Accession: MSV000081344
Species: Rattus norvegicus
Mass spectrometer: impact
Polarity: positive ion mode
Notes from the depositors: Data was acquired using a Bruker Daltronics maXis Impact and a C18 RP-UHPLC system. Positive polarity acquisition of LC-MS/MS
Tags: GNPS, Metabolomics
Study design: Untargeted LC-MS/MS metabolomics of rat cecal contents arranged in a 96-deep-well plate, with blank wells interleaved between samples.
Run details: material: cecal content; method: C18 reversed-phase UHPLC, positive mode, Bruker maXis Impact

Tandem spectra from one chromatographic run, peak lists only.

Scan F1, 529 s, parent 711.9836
Tall:
99.0797,117.0885,131.0694,140.0665,157.1193,175.1305,233.1721,477.2679,593.3451,709.4386

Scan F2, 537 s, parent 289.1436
Tall:
215.1045,222.1137,223.1201,252.1248
Medium:
207.0909,208.0955,214.0988,226.0981,229.1221,231.1178,241.1220,243.1196,259.1295
Short:
131.0725,194.0811,200.0835,201.0908,209.1045,210.1122,213.0934,216.1084,221.1026,224.1248,227.1048,230.1244,233.1060,235.1152,236.1212,238.1279

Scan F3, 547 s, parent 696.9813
Tall:
117.0907,157.1253,175.1331,447.2559,447.2895,505.2975,563.3441,679.4149
Medium:
115.0737,117.0558,291.1767,389.2469,621.3917,680.4164

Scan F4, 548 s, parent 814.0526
Tall:
87.0440,103.0382,117.0908,133.0839,157.1201,175.1310,233.1709,309.2812,563.3348,565.3065
Medium:
115.0729,186.1053,291.2196,449.2402,739.4318,810.5345

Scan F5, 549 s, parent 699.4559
Tall:
699.4537
Medium:
175.0917,175.1319
Short:
115.0730,117.0557,117.0881,131.0661,233.1733,299.0570,306.2750,390.2511,447.2599,505.2993,505.3340,670.4530

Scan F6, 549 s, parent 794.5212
Tall:
794.5178
Short:
87.0446,99.0801,103.0392,115.0728,117.0481,117.0912,157.1211,175.1323,191.1295,205.1459,233.1712,447.2882,463.2926,563.3377,579.3658,621.3715,695.4328,791.5338,792.5443

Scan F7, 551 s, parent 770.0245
Tall:
99.0809,117.0906,157.1208,175.1315,186.1198,233.1771,389.2422,535.3004,709.4443,766.4933,767.4637,767.5084
Medium:
309.2793,361.1938,419.2540

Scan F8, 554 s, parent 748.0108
Tall:
117.0903,175.1316,519.2561
Medium:
81.0295,99.0778,137.1039,157.1195,179.0971,233.1746,385.2404,389.2471,447.2883,448.2927,520.2590

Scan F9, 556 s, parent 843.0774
Tall:
99.0793,103.0382,115.0731,117.0895,157.1189,175.1307,233.1723,681.4393,797.5215
Medium:
161.0789,195.1210,405.2067,535.3145

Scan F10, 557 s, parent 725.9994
Tall:
117.0549,117.0900,157.1201,175.1315,679.4191,722.9792
Medium:
137.1034,186.1019,233.1745,447.2506,621.3652

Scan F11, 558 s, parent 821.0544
Tall:
99.0803,103.0390,115.0740,117.0892,118.0590,133.0854,157.1214,175.1309,179.1147,233.1713,389.2084,403.2375,447.2546,505.3285,521.3112,817.5279
Medium:
87.0448,175.0959,215.1598

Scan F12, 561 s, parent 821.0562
Tall:
87.0422,117.0896,157.1214,175.1329,753.4588,817.5478
Medium:
99.0801,115.0748,184.0722,275.9327,389.2079,389.2582,447.2494,695.4510,821.0555

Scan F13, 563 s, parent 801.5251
Tall:
801.5236
Medium:
117.0891
Short:
99.0786,157.1044,186.1240,201.1276,389.2480,447.2847,505.3014,535.3023,593.3547,622.3747,709.4343

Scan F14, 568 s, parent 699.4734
Tall:
699.4725
Medium:
117.0908
Short:
99.0813,103.0371,115.0739,133.0854,157.1195,175.1316,186.1227,233.1733,313.1932,331.2072,374.2084,389.2464,447.2862,505.3327,506.3276,563.3729,621.4150,661.4406,679.4707

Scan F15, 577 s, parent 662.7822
Tall:
99.0799,103.0383,115.0755,117.0900,133.0841,144.0745,157.1213,177.1116,233.1726,347.1990,375.2195,391.2246,563.3352,579.3446,607.4017,651.4230,659.7566
Medium:
87.0406,175.1292,377.2124,389.2107,405.2458,419.2233,450.2706,454.2687,505.2966,523.2933,551.3414,577.3676,593.3697,639.4016

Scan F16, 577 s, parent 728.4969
Tall:
728.4942
Medium:
505.3337
Short:
81.0317,115.0730,117.0890,133.0828,157.1201,175.1313,233.1709,255.1516,313.1969,331.2046,389.2138,389.2472,390.2605,447.2958,506.3312,563.3723,621.4167,622.4151,679.4487,680.4444,724.7699,725.4669,726.7870

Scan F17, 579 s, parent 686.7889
Tall:
89.0589,99.0815,103.0375,115.0729,117.0883,133.0854,144.0748,175.1304,177.1125,361.1780,490.3011,563.3426,579.3227,609.3826,623.3596,639.3679,664.7543,683.7555
Medium:
87.0433,131.0683,157.1234,233.1712,377.1728,389.2433,433.2640,435.2130,463.2784,593.3907,682.4120,683.4271,683.9432

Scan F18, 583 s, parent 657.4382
Tall:
87.0440,89.0578,99.0784,103.0356,115.0713,117.0904,133.0837,175.1321,177.1101,361.1771,497.2899,535.3033,651.3990,653.4031,654.0771,654.4219
Medium:
157.1234,205.1408,233.1308,346.7830,415.2606,419.2165,431.2663,433.2349,454.2778,463.2567,491.2902,493.2900,565.3603,579.3278,621.3967,623.3731,639.7493

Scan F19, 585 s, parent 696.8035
Tall:
87.0416,89.0582,99.0795,115.0745,117.0900,133.0816,157.1196,175.1286,177.1101,233.1730,349.1734,419.2549,465.2578,535.3337,565.3500,593.3720,693.7863
Medium:
151.0810,158.1270,173.0966,363.1962,402.2389,440.2626,449.2615,451.2437,454.2695,463.2800,505.3118,579.3656,609.3793,623.3924,637.4063,653.3995

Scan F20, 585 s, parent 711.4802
Tall:
89.0578,99.0807,115.0733,117.0896,133.0854,134.0851,151.0638,157.1230,166.0876,175.1324,177.1066,221.1386,233.1715,393.2067,521.3255,653.7531,667.4140,697.4370,707.7908,708.1186,708.4634
Medium:
87.0421,313.1920,433.2719,447.2535,491.3077,535.3263,579.3617,609.3792,621.4146,623.4009,651.4248,681.4219,699.4076,708.7852,709.4560

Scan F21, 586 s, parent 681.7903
Tall:
89.0595,99.0791,103.0371,115.0725,117.0894,133.0844,157.1203,175.1294,177.1078,233.1710,363.1917,377.2095,403.2475,449.2639,538.5140,539.5161,651.4224,667.4100,678.7728,679.4490
Medium:
87.0406,172.1054,389.2154,407.2210,417.2474,439.2546,446.2911,463.2825,505.3083,537.3235,595.3575,679.1100

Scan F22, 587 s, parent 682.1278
Tall:
99.0794,117.0895,133.0839,175.1305,405.2422,538.5146,679.4475
Medium:
87.0432,103.0373,115.0725,166.0880,177.1094,191.1247,233.1727,284.8086,363.1933,374.2303,410.7518,419.2573,421.2366,447.2619,461.2769,468.2960,493.2945,505.3013,535.3356,539.5175,549.3494,563.3379,593.3818,609.3622,667.4124,678.7601,679.0997,680.4079

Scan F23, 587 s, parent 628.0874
Tall:
99.0788,103.0386,115.0736,117.0884,175.1320,223.0595,225.0406,233.1718,285.0075,299.0580,355.0656,359.0223,389.2452,429.0873,447.2846,505.2974,625.0459
Medium:
117.0527,157.1204,165.0807,224.0622,313.1972,331.2116,356.0684,361.2120,371.1002,410.2365,431.2576,433.2393,463.2826,581.3474,593.3851,605.3871,605.7293,621.3713,625.3886

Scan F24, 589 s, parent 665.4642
Tall:
81.0309,87.0436,89.0580,99.0787,103.0377,108.0860,115.0735,117.0883,118.0928,133.0836,157.1199,175.1313,177.1116,233.1713,345.1953,389.2216,419.2595,432.2692,439.2704,461.2843,475.2932,477.3000,497.3152,507.3161,565.3530,593.3822,595.3577,621.3881,623.3983,637.4083,651.4219,653.4019,663.4267,663.7554

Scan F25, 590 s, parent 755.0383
Tall:
99.0792,115.0727,117.0891,157.1187,175.1308,233.1711,389.2446,447.2872,505.3339,563.3724,621.4140,679.4527
Medium:
81.0291,87.0434,89.0582,118.0931,133.0848,144.0761,176.1352,177.1108,186.1233,291.2131,313.2010,331.2056,371.2327,506.3357,564.3692,622.4216,698.4600,698.7930,737.4982,751.4760,751.8098,752.1379,752.4786,753.4607

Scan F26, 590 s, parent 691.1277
Tall:
87.0418,89.0596,99.0792,103.0372,115.0743,117.0898,157.1195,158.0780,175.1309,190.9018,233.1730,347.2005,395.7427,405.2400,439.2724,446.2775,491.3095,504.3146,505.3160,637.3790,651.4326,669.1177,679.4487,681.3951,687.7702,688.1036,688.4401,688.7703
Medium:
133.0824,147.0630,347.1642,391.2274,463.2786,563.3664,623.3823,629.4235

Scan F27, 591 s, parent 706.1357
Tall:
87.0431,89.0599,99.0789,103.0386,115.0748,117.0883,133.0855,151.0639,151.0833,157.1190,165.0946,175.1326,177.1130,233.1735,291.2153,313.2657,405.2464,419.2595,463.2546,475.2837,477.2648,504.8086,579.3313,593.3522,654.0947,679.4421,681.4337,683.4501,683.7748,684.1224,702.4512,702.7755,703.1058,703.4547,704.4619,706.1389

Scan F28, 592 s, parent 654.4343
Tall:
654.4291
Medium:
133.0829
Short:
87.0440,89.0597,99.0794,115.0731,117.0909,144.0724,151.0845,157.1180,175.1320,233.1712,349.1803,359.2263,389.7380,405.2434,407.2201,418.2513,419.2520,433.2717,447.2850,449.2666,463.2805,505.3285,521.3281,563.3639,565.3493,595.3591,621.4051,623.3939,639.3865,652.4182

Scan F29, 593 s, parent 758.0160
Tall:
758.0167
Medium:
117.0899,447.2913,505.3300,563.3730,756.4972
Short:
87.0420,99.0779,115.0747,133.0840,157.1022,157.1189,175.1308,177.1148,186.1216,215.1449,233.1722,273.1783,313.1973,331.2086,371.2397,389.2456,390.2442,445.2711,448.2966,503.3190,506.3316,564.3769,621.4128,622.4167,679.4578,680.4539,732.4774,737.5001,738.4941,756.1443

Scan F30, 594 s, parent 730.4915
Tall:
87.0425,99.0801,115.0744,117.0888,133.0831,157.1195,175.1329,177.1113,233.1730,363.1989,377.2129,639.3847,678.4404,727.4592,728.4882,728.9845
Medium:
144.0753,176.1312,188.0991,239.1414,291.2135,349.1814,359.2214,393.2022,419.2574,432.2604,451.2479,461.2822,463.2800,495.2709,509.2982,519.3210,563.3557,623.3988,681.4364,727.1332

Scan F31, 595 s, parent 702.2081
Tall:
223.0613,285.0063,299.0584,355.0663,356.0675,359.0251
Medium:
167.0538,224.0606,225.0407,281.0479,297.0798,300.0592,357.0644,360.0262,361.0254,371.0989,429.0840,430.0852
Short:
73.0466,91.0569,149.0434,226.0402,239.0923,266.9950,286.0071,287.0031,298.0820,301.0565,303.0176,341.0142,372.0988,373.0877,431.0818,445.1158,446.1162,698.9570

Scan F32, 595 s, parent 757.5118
Tall:
757.5132
Medium:
117.0905,389.2467,447.2893
Short:
81.0295,99.0789,115.0746,133.0837,157.1038,175.1322,186.1217,215.1419,233.1730,244.1690,331.2074,371.2399,387.2338,390.2530,448.2981,477.2871,505.3289,506.3399,561.3542,563.3681,564.3812,619.3947,621.4131,622.4161,679.4507,680.4570,702.4536,702.7918,703.1364,732.1450,732.4683,737.4944

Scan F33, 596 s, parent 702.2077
Tall:
223.0607,285.0066,299.0583,355.0662,356.0679,359.0247
Medium:
224.0629,225.0412,281.0482,297.0786,300.0590,357.0633,360.0246,371.0983,429.0842
Short:
73.0461,87.0436,89.0590,91.0566,117.0905,149.0437,167.0538,226.0410,239.0934,266.9981,286.0062,287.0037,298.0801,301.0528,341.0153,361.0232,372.0972,373.0879,430.0852,431.0807,445.1171

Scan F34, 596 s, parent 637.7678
Tall:
99.0789,117.0895,133.0831,157.1205,175.1324,233.1705,305.1553,313.1881,389.2465,447.2886,479.2787,505.3308,506.3325,537.3137,549.3519,563.3674,595.3610,621.4122,634.4144,634.7451,635.0760
Medium:
87.0447,108.0843,115.0743,177.1104,363.1936,396.2379,421.2408,425.2635,433.2704,438.2840,454.2822

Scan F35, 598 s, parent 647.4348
Tall:
87.0454,89.0584,99.0783,115.0732,117.0887,133.0847,157.1221,175.1325,177.1076,233.1734,389.2434,410.2529,431.2592,433.2355,439.2712,446.2681,447.2523,447.2867,449.2666,465.2552,491.2803,491.3293,505.2911,505.3300,523.2999,563.3702,581.3441,621.4057,623.3897,625.0757,639.3919,644.0732,644.7504,647.4305

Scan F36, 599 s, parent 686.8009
Tall:
87.0425,89.0593,99.0793,108.0851,115.0737,117.0889,133.0829,157.1179,175.1293,333.1823,391.2301,403.2491,405.2398,410.2501,417.2625,432.2672,449.2661,477.2986,521.3264,565.3546,579.3718,623.3935,667.4166,681.4191,683.4427,683.7784
Medium:
118.0945,419.2545,446.2854,468.2856,551.3395,637.4097,639.3879,653.3997,684.1138

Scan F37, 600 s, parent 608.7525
Tall:
87.0447,89.0597,99.0788,115.0749,117.0890,133.0813,175.1315,177.1092,233.1705,313.1934,331.2049,351.2204,389.2449,391.2248,417.2529,431.2754,433.2698,447.2893,449.2651,450.2656,453.2892,463.2878,491.3147,505.3305,507.3081,549.3627,563.3657,565.3541,579.3718,593.3821,605.4077
Medium:
157.1041,291.2136,435.2471

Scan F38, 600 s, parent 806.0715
Tall:
99.0782,115.0745,117.0892,157.1011,157.1202,175.1303,233.1723,389.2475,433.2719,447.2855,491.3175,505.3222,549.3589,563.3685,607.3978,621.4118,665.4378,679.4630,723.4804,781.5140
Medium:
133.0844,150.0943,177.1144,179.1138,186.1211,244.1625,284.8148,291.2136,375.2269,445.2686,550.3669,608.3964,622.4105,666.4340,737.4996,751.4835

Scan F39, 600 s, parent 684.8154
Tall:
87.0425,89.0576,99.0796,115.0745,117.0886,133.0844,175.1318,177.1110,233.1728,405.2418,447.2845,507.3078,653.4069,681.4308,682.7734,683.1088
Medium:
157.1184,176.1351,333.1841,359.2152,389.2472,419.2612,454.2826,475.3018,477.2990,505.3028,551.3338,579.3622,595.3682,609.3768,623.3939,637.4074,651.4208,668.4249

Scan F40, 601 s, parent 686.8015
Tall:
87.0423,89.0583,99.0795,115.0731,117.0899,133.0831,157.1185,175.1310,177.1110,233.1720,505.3270,507.3143,579.3619,623.3740,637.4152,681.4329,683.4434,683.7777
Medium:
144.0765,190.9022,388.2397,389.2376,447.2824,449.2671,497.3125,535.3417,595.3588,651.4232,684.1136,684.4492
